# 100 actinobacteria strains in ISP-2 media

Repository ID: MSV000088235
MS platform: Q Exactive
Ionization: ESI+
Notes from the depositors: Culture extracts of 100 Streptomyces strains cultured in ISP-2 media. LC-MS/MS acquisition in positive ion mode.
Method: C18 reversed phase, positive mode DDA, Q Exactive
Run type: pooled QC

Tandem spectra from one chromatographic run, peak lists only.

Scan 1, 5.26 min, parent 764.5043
764.505;100 | 420.359;60 | 746.495;11 | 392.327;8 | 421.362;8 | 282.254;8 | 402.348;7 | 280.238;6 | 385.322;2 | 251.212;2

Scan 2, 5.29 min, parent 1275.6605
120.044;100 | 282.097;94 | 283.101;16 | 162.055;13 | 408.203;12 | 121.048;8 | 246.076;6 | 264.087;5 | 246.149;5 | 248.092;5 | 394.186;5 | 157.101;4 | 107.086;4

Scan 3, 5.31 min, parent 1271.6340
120.045;100 | 282.098;89 | 162.055;13 | 246.149;9 | 209.081;9 | 107.049;6 | 165.091;6 | 394.186;5 | 232.133;5 | 408.201;5 | 246.076;5 | 283.101;4

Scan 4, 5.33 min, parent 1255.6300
120.044;100 | 282.097;80 | 162.055;12 | 283.101;12 | 408.202;9 | 246.149;6 | 121.048;6 | 232.133;6 | 211.097;5 | 394.186;5 | 246.076;4 | 107.049;4 | 209.081;4

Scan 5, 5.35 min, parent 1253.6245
120.044;100 | 282.097;72 | 162.055;11 | 209.081;9 | 232.134;9 | 408.202;8 | 107.049;6 | 246.076;5 | 246.149;5 | 145.101;4 | 165.091;4

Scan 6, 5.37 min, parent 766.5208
766.521;100 | 282.254;20 | 748.511;19 | 404.364;15 | 749.514;5 | 405.367;2 | 283.258;2 | 291.123;1 | 226.217;1 | 265.227;1 | 730.500;1 | 309.133;1

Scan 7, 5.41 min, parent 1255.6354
120.044;100 | 282.097;97 | 162.055;14 | 283.100;8 | 232.133;7 | 408.201;7 | 246.077;7 | 139.039;6 | 246.149;6 | 264.087;5 | 284.113;4

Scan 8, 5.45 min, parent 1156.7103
1156.715;100 | 1112.719;57 | 1138.706;31 | 1094.707;26 | 1120.685;13 | 1076.691;10 | 1113.723;10 | 282.254;9 | 1102.675;6 | 1139.703;6 | 548.691;5 | 1052.700;5 | 856.220;5 | 544.860;5 | 1058.680;5 | 632.412;5 | 625.352;5 | 792.386;5 | 801.842;5 | 560.353;5 | 891.001;4 | 316.333;4 | 327.166;4 | 206.870;4 | 196.842;4 | 158.038;4 | 492.797;4

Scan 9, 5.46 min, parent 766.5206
766.521;100 | 282.254;21 | 748.511;18 | 404.364;15 | 749.513;6 | 405.367;3 | 283.257;3 | 730.496;2 | 265.227;1 | 393.331;1 | 291.123;1 | 226.217;1 | 309.133;1 | 273.113;1

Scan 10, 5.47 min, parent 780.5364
780.537;100 | 762.527;19 | 282.254;18 | 404.364;15 | 763.530;5 | 405.367;2 | 283.258;2 | 305.138;1 | 744.517;1 | 265.227;1 | 226.217;1 | 323.149;1

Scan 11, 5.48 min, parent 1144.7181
1144.719;100 | 1100.727;76 | 1082.711;55 | 1126.701;45 | 1101.725;24 | 1108.688;20 | 1083.717;17 | 282.254;17 | 1127.701;14 | 1064.697;13 | 120.044;11 | 282.097;11 | 1099.729;9 | 404.363;9 | 1040.704;8 | 1081.734;7 | 1125.717;6 | 1038.750;6 | 762.562;5 | 1090.689;5 | 596.982;5 | 633.543;4 | 161.803;4 | 443.337;4 | 518.352;4 | 120.868;4 | 348.295;3

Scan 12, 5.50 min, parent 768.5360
768.537;100 | 750.526;18 | 284.270;18 | 406.379;12 | 751.530;4 | 282.254;2 | 749.515;2 | 407.383;2 | 285.273;1 | 291.123;1 | 732.514;1 | 283.257;1 | 405.367;1 | 267.243;1 | 309.133;1 | 404.364;1 | 228.232;1 | 273.112;1

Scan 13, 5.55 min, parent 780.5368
780.537;100 | 762.527;20 | 282.254;17 | 418.379;9 | 404.364;6 | 763.531;4 | 296.269;2 | 419.382;1 | 283.258;1 | 265.228;1 | 226.217;1 | 744.516;1 | 291.123;1

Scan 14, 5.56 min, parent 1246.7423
1246.742;100 | 1202.753;71 | 282.254;67 | 404.364;56 | 1158.760;48 | 1140.748;37 | 1184.744;30 | 1228.726;21 | 750.486;15 | 1122.737;15 | 706.500;12 | 1142.728;11 | 810.510;8 | 283.259;8 | 1203.751;8 | 1044.706;7 | 1106.701;7 | 1229.741;7 | 1080.722;7 | 1124.706;7 | 1054.433;7 | 567.268;7 | 1210.713;6 | 631.172;6 | 668.411;6 | 1045.714;6 | 554.745;6 | 626.828;6 | 405.366;6 | 280.942;5 | 340.131;5 | 264.158;5 | 219.824;5 | 179.812;5

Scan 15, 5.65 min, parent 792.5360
792.537;100 | 282.254;31 | 774.526;28 | 430.379;20 | 775.530;7 | 431.383;3 | 308.270;2 | 756.517;2 | 283.257;2 | 226.217;2 | 291.123;1 | 123.081;1

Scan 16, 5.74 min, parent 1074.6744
1020.649;100 | 990.639;73 | 1002.639;37 | 907.566;36 | 1021.650;31 | 445.281;29 | 558.366;26 | 912.631;26 | 298.213;24 | 877.554;19 | 483.298;19 | 991.640;19 | 671.451;18 | 636.376;17 | 374.244;17 | 666.386;16 | 411.297;16 | 889.555;15 | 992.658;15 | 261.160;13 | 120.044;13 | 1055.714;13 | 784.530;10 | 370.212;10 | 452.254;10 | 794.480;9 | 332.196;9 | 273.145;9 | 667.417;9 | 565.338;8 | 596.380;8 | 237.123;8 | 779.468;8 | 253.191;8 | 862.542;8 | 406.232;8

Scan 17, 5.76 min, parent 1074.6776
1020.649;100 | 990.638;74 | 1002.638;35 | 1021.651;30 | 907.566;27 | 445.281;22 | 558.365;22 | 991.642;22 | 671.451;17 | 1056.665;16 | 298.212;16 | 912.630;16 | 411.296;15 | 889.554;15 | 374.243;14 | 666.388;14 | 992.647;13 | 877.555;12 | 120.044;12 | 784.534;11 | 1003.638;10 | 667.417;10 | 370.213;9 | 962.642;9 | 261.160;9 | 513.343;8 | 595.350;8 | 647.413;8 | 209.129;8 | 452.254;7 | 636.375;7 | 617.400;7 | 626.427;7 | 596.381;7 | 483.297;7 | 723.444;7

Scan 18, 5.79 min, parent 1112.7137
1112.720;100 | 1068.729;95 | 120.044;35 | 1050.720;30 | 1069.734;30 | 1094.709;24 | 1008.710;16 | 1032.708;12 | 1051.723;12 | 1076.697;12 | 1058.688;11 | 372.337;11 | 1014.700;10 | 1095.715;7 | 746.567;5 | 121.048;4 | 1033.716;4

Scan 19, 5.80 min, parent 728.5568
728.558;100 | 372.338;34 | 710.548;5 | 373.341;4 | 386.354;3 | 390.349;2 | 123.080;2 | 355.312;2 | 711.555;1

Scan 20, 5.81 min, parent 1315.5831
228.171;100 | 183.149;67 | 211.144;56 | 469.136;35 | 270.113;25 | 428.146;24 | 242.118;23 | 487.146;22 | 311.103;21 | 849.272;18 | 357.250;18 | 145.065;17 | 451.125;12 | 340.223;12 | 339.239;12 | 227.139;11 | 867.285;11 | 570.184;10 | 322.212;10 | 563.142;9 | 468.151;8 | 906.296;7 | 766.231;7 | 242.082;6 | 535.148;6 | 187.075;6 | 266.149;6 | 831.264;6 | 866.297;6 | 609.218;5 | 395.123;5 | 545.130;5 | 252.102;5 | 553.157;5 | 655.199;5 | 552.171;5

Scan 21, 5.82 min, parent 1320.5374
1320.541;100 | 1075.476;65 | 1303.511;15 | 1076.481;12 | 1003.421;8 | 1248.486;7 | 1031.452;6 | 1144.501;6 | 1207.515;3 | 990.876;3 | 1276.510;3 | 986.596;3 | 866.380;3 | 575.745;3 | 441.323;3 | 1206.491;3 | 308.141;3 | 1139.806;3

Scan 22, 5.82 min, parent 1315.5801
228.171;100 | 183.149;59 | 211.144;49 | 469.136;44 | 242.118;25 | 428.146;24 | 487.146;21 | 849.272;20 | 270.112;20 | 357.250;20 | 311.103;19 | 145.065;18 | 227.139;15 | 340.224;13 | 339.239;12 | 867.288;10 | 451.125;10 | 570.184;10 | 322.213;10 | 563.143;9 | 252.102;9 | 468.151;8 | 637.188;8 | 924.306;7 | 133.061;7 | 906.292;7 | 552.173;7 | 821.278;7 | 535.144;7 | 266.150;6 | 655.198;6 | 480.141;6 | 1053.380;6 | 839.291;5 | 395.123;5 | 588.194;5

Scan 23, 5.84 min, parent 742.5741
742.573;100 | 386.353;33 | 387.356;4 | 724.563;2 | 369.326;2 | 460.390;2

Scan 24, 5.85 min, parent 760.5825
760.584;100 | 386.353;32 | 742.574;5 | 404.363;4 | 387.357;4 | 369.327;3 | 616.469;2 | 460.391;1 | 105.070;1

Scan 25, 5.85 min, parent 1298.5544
228.171;100 | 183.149;92 | 211.144;65 | 469.136;50 | 242.118;32 | 487.147;32 | 428.145;31 | 311.103;29 | 270.113;28 | 145.065;24 | 849.275;17 | 227.139;17 | 340.223;15 | 357.250;15 | 451.125;15 | 322.213;13 | 339.240;10 | 468.152;10 | 563.140;9 | 242.081;8 | 133.061;8 | 637.189;8 | 187.075;8 | 570.182;7 | 395.124;7 | 169.065;7 | 545.132;7 | 252.102;7 | 535.146;6 | 266.150;6 | 187.108;6 | 867.281;6 | 580.168;6 | 436.114;6 | 609.218;6 | 553.156;6

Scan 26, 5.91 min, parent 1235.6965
1084.684;100 | 1085.686;27 | 1066.672;18 | 1102.693;10 | 1120.703;5 | 1138.714;5 | 288.192;5 | 1067.676;4

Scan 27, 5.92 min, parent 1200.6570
1084.683;100 | 1102.694;72 | 1120.704;51 | 288.192;31 | 1066.673;29 | 1085.686;27 | 1103.697;21 | 244.166;21 | 242.186;18 | 1121.708;16 | 818.532;14 | 836.542;10 | 854.554;10 | 1067.677;9 | 596.391;9 | 174.124;8 | 614.401;7 | 1156.721;7 | 1048.662;6 | 542.343;5 | 524.333;5 | 1138.700;5 | 270.182;5 | 624.386;4

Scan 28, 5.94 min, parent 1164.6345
1066.673;100 | 1067.676;30 | 818.532;14 | 1048.663;11 | 1084.684;7 | 988.629;6

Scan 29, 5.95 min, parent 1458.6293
769.337;100 | 739.326;59 | 609.251;44 | 954.405;41 | 680.290;39 | 626.279;32 | 466.194;32 | 924.395;29 | 751.326;29 | 752.310;28 | 794.322;28 | 865.358;24 | 579.243;24 | 650.279;23 | 484.204;22 | 591.242;17 | 937.380;16 | 564.231;16 | 498.219;16 | 722.301;16 | 592.225;16 | 777.292;15 | 936.393;15 | 436.183;14 | 293.113;14 | 835.347;14 | 596.267;14 | 764.311;13 | 805.358;11 | 661.316;11 | 734.301;10 | 448.183;9 | 663.263;9 | 537.230;9 | 534.220;9 | 263.103;8

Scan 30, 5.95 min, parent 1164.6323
1066.673;100 | 1067.676;34 | 818.532;14 | 1048.662;11 | 988.624;8 | 1084.682;6 | 819.534;4

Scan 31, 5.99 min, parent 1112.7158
1112.720;100 | 1068.730;81 | 1050.720;31 | 1094.710;28 | 1069.733;23 | 120.044;16 | 1008.709;11 | 1076.699;11 | 1032.709;10 | 1095.711;8 | 1014.697;8 | 1058.689;8 | 1051.723;8 | 912.629;5 | 954.681;5 | 372.337;4 | 1067.713;4 | 990.701;3 | 1077.700;3

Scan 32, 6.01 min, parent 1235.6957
1084.684;100 | 1085.687;28 | 1066.673;25 | 1102.694;21 | 818.532;11 | 1067.673;7 | 1120.702;6 | 1138.716;6 | 854.551;4 | 1103.697;4 | 242.186;4 | 288.192;4

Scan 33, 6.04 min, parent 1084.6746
1084.684;100 | 1040.700;56 | 1022.689;33 | 1065.740;33 | 1066.675;32 | 1066.757;22 | 1041.702;14 | 1048.651;11 | 1004.677;10 | 1067.661;10 | 1023.693;8 | 1047.731;7 | 980.674;6 | 818.531;6 | 516.328;5 | 386.354;4 | 986.671;4 | 1067.771;3 | 1005.684;3 | 702.542;2

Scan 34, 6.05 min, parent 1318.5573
868.366;100 | 869.369;15 | 683.297;10

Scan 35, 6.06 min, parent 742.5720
742.573;100 | 386.353;34 | 387.357;4 | 724.562;2 | 369.327;2 | 460.388;2 | 355.311;2 | 121.101;2

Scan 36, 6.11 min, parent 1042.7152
1042.716;100 | 1024.706;30 | 1025.708;8 | 1006.698;6 | 1023.730;6 | 115.857;4 | 1005.717;3 | 115.853;2 | 717.188;2 | 386.353;1 | 988.698;1 | 115.969;1

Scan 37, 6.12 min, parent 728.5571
728.558;100 | 386.353;20 | 372.338;17 | 710.545;3 | 387.356;3 | 315.254;2 | 373.341;2 | 355.311;2 | 369.327;1 | 446.375;1 | 386.378;1 | 460.390;1

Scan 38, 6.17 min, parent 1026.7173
1026.720;100 | 1008.710;45 | 990.699;20 | 1009.713;12 | 972.689;10 | 991.702;5 | 114.080;4 | 973.691;3 | 954.680;2 | 112.079;2 | 114.076;2

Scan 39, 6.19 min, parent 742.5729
742.571;100 | 386.353;26 | 385.341;10 | 384.338;7 | 387.356;4 | 724.562;3 | 369.327;2 | 121.101;1 | 123.080;1 | 460.388;1

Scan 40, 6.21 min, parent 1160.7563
1080.746;100 | 1098.756;98 | 1142.744;34 | 1099.759;24 | 1081.750;22 | 1160.749;13 | 1062.735;12 | 1020.709;10 | 1002.699;10 | 1143.751;9 | 426.369;8 | 1124.734;7 | 1115.747;5 | 1116.737;5 | 122.084;5 | 120.083;4
